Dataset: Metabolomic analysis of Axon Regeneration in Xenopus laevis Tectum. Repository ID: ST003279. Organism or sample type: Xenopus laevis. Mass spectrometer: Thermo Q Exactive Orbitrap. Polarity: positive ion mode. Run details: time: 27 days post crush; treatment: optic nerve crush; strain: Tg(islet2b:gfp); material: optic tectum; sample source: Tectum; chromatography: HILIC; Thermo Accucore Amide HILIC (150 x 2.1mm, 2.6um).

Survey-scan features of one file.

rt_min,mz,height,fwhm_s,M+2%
2.72,368.4235,1.2e6,9,5
2.72,69.0452,9.7e5,19,-
2.72,298.3455,9.1e5,29,-
2.72,317.2138,5.8e5,9,-
2.72,284.2055,5.0e5,9,-
2.72,284.3217,3.9e5,15,-
2.72,336.2358,3.8e5,23,-
2.72,354.4078,3.3e5,21,-
2.72,119.0851,1.2e5,4,-
2.72,313.3643,1.1e5,30,-
2.73,340.3923,6.5e5,29,-
2.73,273.2606,4.0e5,27,-
2.75,139.0690,1.2e5,15,-
2.77,182.1030,1.5e6,5,-
2.77,273.0830,1.4e5,7,-
2.80,784.4865,1.3e5,31,-
2.84,136.0613,1.8e6,18,-
2.84,836.5187,1.7e6,17,-
2.84,105.0423,8.2e5,6,-
2.84,105.1104,3.3e5,7,-
2.84,285.3268,2.5e5,10,-
2.84,813.5224,1.9e5,24,-
2.84,810.5032,1.7e5,23,-
2.84,375.3435,1.5e5,15,-
2.84,374.2607,1.4e5,27,-
2.87,284.3232,3.9e5,13,-
2.87,272.0991,1.9e5,14,-
2.89,440.2656,1.1e5,34,-
2.93,812.5193,3.2e5,23,-
2.93,839.5385,2.7e5,22,-
2.93,159.0271,2.2e5,10,-
2.93,106.0862,1.7e5,28,-
2.93,175.0010,1.5e5,9,-
2.93,195.0982,1.3e5,20,-
2.94,814.5339,1.1e5,21,-
2.98,312.3610,6.7e5,29,-
2.98,282.1899,6.1e5,21,-
2.98,318.2777,5.3e5,14,-
2.98,284.3216,5.1e5,10,-
2.98,270.3143,5.0e5,30,-
2.98,312.2882,3.9e5,14,-
2.98,193.1328,2.9e5,35,-
2.98,296.2934,2.9e5,14,-
2.98,270.2780,2.9e5,14,-
2.98,349.3278,2.7e5,14,-
2.98,285.3267,2.4e5,10,-
2.98,272.2935,2.0e5,13,-
2.98,330.1984,1.7e5,24,-
2.98,283.3177,1.7e5,16,-
2.98,341.3955,1.6e5,28,-
2.98,433.2816,1.6e5,6,-
2.98,368.3507,1.5e5,9,-
2.98,462.3476,1.4e5,18,-
2.98,286.2921,1.3e5,16,-
2.98,301.2917,1.3e5,30,-
2.98,298.1846,1.3e5,17,-
2.98,242.2468,1.3e5,20,-
2.98,254.2831,1.2e5,7,-
2.98,460.2671,1.2e5,19,-
2.98,141.1017,1.1e5,15,-
2.98,234.2036,1.1e5,44,-
3.00,84.0577,5.5e5,15,-
3.03,102.0550,1.7e6,13,-
3.03,284.3382,2.9e5,12,-
3.05,316.3197,2.9e5,22,-
3.05,762.5039,1.8e5,12,-
3.07,178.0716,1.8e6,14,-
3.07,318.2908,1.8e6,22,19
3.07,774.5400,1.5e6,23,-
3.07,750.5405,1.5e6,18,26
3.07,286.3365,1.3e6,21,-
3.07,748.5245,9.3e5,16,-
3.07,766.5363,9.2e5,12,-
3.07,282.3143,9.1e5,14,-
3.07,228.2677,9.0e5,24,-
3.07,790.5350,8.1e5,14,-
3.07,299.3044,8.0e5,25,-
3.07,69.0452,7.7e5,19,-
3.07,348.3245,7.6e5,22,-
3.07,776.5563,6.6e5,14,27
3.07,313.3199,6.3e5,25,-
3.07,233.2002,5.8e5,18,-
3.07,728.5560,5.6e5,19,-
3.07,700.5247,5.2e5,10,-
3.07,288.2884,4.5e5,13,-
3.07,838.5352,4.4e5,19,-
3.07,738.5038,3.6e5,20,-
3.07,599.3873,2.9e5,22,-
3.07,242.2832,2.7e5,32,-
3.07,338.2593,2.7e5,6,-
3.07,200.2365,2.5e5,17,-
3.07,342.3351,2.3e5,10,-
3.07,376.3557,2.2e5,21,-
3.07,236.1497,2.0e5,16,-
3.07,722.5088,2.0e5,14,-
3.07,388.2400,1.9e5,13,-
3.07,138.0423,1.7e5,15,-
3.07,332.2699,1.5e5,14,-
3.07,360.2364,1.4e5,14,-
3.07,368.2876,1.3e5,16,-
3.07,315.3072,1.2e5,16,-
3.07,220.2051,1.2e5,22,-
3.07,319.2812,1.1e5,38,-
3.08,764.5194,1.8e6,13,-
3.08,286.3091,9.1e5,12,-
3.08,768.5512,9.0e5,20,16
3.08,271.2732,7.4e5,25,-
3.08,740.5199,3.5e5,20,-
3.08,724.5248,2.2e5,12,-
3.08,726.5406,2.2e5,13,-
3.08,314.3402,1.6e5,14,-
3.10,83.0564,1.8e5,14,-
3.10,362.3036,1.5e5,16,-
3.12,607.9460,1.2e5,6,-
3.15,105.0423,1.9e6,8,-
3.15,88.1123,5.8e5,4,-
3.15,79.9901,4.5e5,4,-
3.15,136.0501,3.7e5,176,-
3.15,284.3389,3.1e5,8,-
3.19,854.5656,1.9e5,4,-
3.20,84.0577,6.8e5,17,-
3.20,833.5848,4.8e5,4,-
3.22,285.3267,2.2e5,4,-
3.22,430.3872,1.6e5,8,-
3.22,462.3475,1.4e5,7,-
3.22,91.0543,1.3e5,7,-
3.22,428.3715,1.2e5,13,-
3.24,360.3608,1.5e6,7,-
3.24,130.1586,1.1e6,8,-
3.24,146.1170,6.6e5,4,-
3.24,346.3089,6.2e5,4,-
3.24,314.3039,5.9e5,8,-
3.24,69.0452,5.8e5,12,-
3.24,301.3281,5.4e5,4,-
3.24,258.2780,5.4e5,8,-
3.24,82.0484,5.2e5,19,-
3.24,233.2003,4.8e5,4,-
3.24,282.3143,4.7e5,4,-
3.24,228.2313,4.2e5,8,-
3.24,348.3245,4.2e5,4,-
3.24,318.2778,3.7e5,4,-
3.24,288.2884,3.4e5,6,-
3.24,230.2469,3.1e5,7,-
3.24,326.3766,3.1e5,5,-
3.24,452.2656,2.9e5,8,-
3.24,620.4343,2.7e5,7,-
3.24,312.2882,2.6e5,4,-
3.24,702.5411,2.6e5,8,-
3.24,195.1485,2.5e5,4,-
3.24,729.5592,2.5e5,20,-
3.24,402.3560,2.5e5,6,-
3.24,488.3561,2.4e5,7,-
3.24,317.2138,2.3e5,5,-
3.24,300.2884,1.9e5,4,-
3.24,374.3401,1.8e5,5,-
3.24,166.0717,1.8e5,6,-
3.24,369.3823,1.8e5,7,-
3.24,124.0866,1.7e5,13,-
3.24,338.2593,1.7e5,7,-
3.24,272.2764,1.7e5,4,-
3.24,196.2052,1.6e5,8,-
3.24,334.2856,1.5e5,7,-
3.24,127.1226,1.5e5,6,-
3.24,566.3430,1.5e5,4,-
3.24,330.3141,1.4e5,6,-
3.24,71.0819,1.2e5,4,-
3.24,229.2710,1.2e5,8,-
3.24,214.2520,1.1e5,5,-
3.26,105.1104,1.1e5,9,-
3.29,86.0967,1.6e6,4,-
3.29,102.0914,8.7e5,4,-
3.29,348.2088,5.5e5,12,-
3.29,114.0661,4.7e5,17,-
3.29,285.3268,2.3e5,7,-
3.29,278.0661,1.2e5,8,-
3.33,83.0529,1.6e5,7,-
3.36,832.5817,1.4e6,19,-
3.36,272.1844,4.4e5,25,-
3.36,854.5662,2.9e5,13,-
3.36,778.5350,2.7e5,19,-
3.36,878.5656,2.7e5,15,27
3.36,790.5713,1.8e5,19,-
3.36,530.2855,1.7e5,19,-
3.38,84.0577,5.8e5,6,-
3.38,84.5080,5.0e5,13,-
3.38,82.0484,4.8e5,19,-
3.38,81.3936,4.8e5,7,-
3.38,102.0914,4.7e5,4,-
3.38,805.5540,3.8e5,18,-
3.38,784.5720,2.6e5,25,-
3.38,819.6056,2.1e5,18,-
3.38,554.2855,1.6e5,38,-
3.38,84.5074,1.6e5,7,-
3.38,86.7268,1.2e5,9,-
3.40,83.0634,1.8e5,5,-
3.40,83.0682,1.7e5,13,-
3.43,834.5979,1.3e6,19,17
3.43,734.5551,1.1e6,10,-
3.43,810.5986,9.7e5,19,-
3.43,804.5504,9.0e5,15,-
